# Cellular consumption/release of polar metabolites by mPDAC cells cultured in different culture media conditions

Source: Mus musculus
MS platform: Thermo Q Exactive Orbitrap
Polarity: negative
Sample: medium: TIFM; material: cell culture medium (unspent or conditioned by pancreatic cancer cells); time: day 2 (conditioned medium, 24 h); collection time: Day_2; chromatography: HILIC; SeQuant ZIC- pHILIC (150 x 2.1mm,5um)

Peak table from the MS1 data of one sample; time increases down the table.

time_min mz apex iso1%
14.31 209.011 2.6e4 -
14.31 474.846 2.2e4 -
14.31 246.932 2.0e4 -
14.33 135.946 6.1e4 -
14.35 484.883 6.9e4 31
14.35 78.920 4.5e4 -
14.35 662.403 2.5e4 -
14.41 562.862 2.7e4 -
14.43 175.963 2.0e4 -
14.45 637.973 2.7e4 -
14.45 865.173 2.4e4 -
14.49 159.552 2.1e4 -
14.49 116.036 2.0e4 -
14.51 136.045 5.9e4 -
14.51 107.935 2.1e4 -
14.55 423.940 4.6e4 -
14.55 307.073 4.4e4 -
14.57 241.101 5.0e4 -
14.57 256.881 2.1e4 -
14.59 136.100 1.4e5 -
14.59 178.123 8.8e4 -
14.59 359.259 2.8e4 -
14.59 340.998 2.4e4 -
14.59 215.966 2.1e4 -
14.61 637.964 2.9e4 -
14.61 130.052 2.1e4 -
14.61 403.223 2.0e4 -
14.63 94.994 1.6e5 -
14.63 263.109 5.0e4 -
14.63 381.241 3.9e4 -
14.63 180.123 3.6e4 -
14.63 104.005 3.5e4 -
14.63 294.891 2.6e4 -
14.63 865.185 2.3e4 -
14.65 201.108 1.6e5 -
14.65 285.091 4.0e4 -
14.67 94.973 4.0e4 -
14.67 172.938 2.3e4 -
14.71 234.931 4.0e4 -
14.73 172.952 6.9e4 -
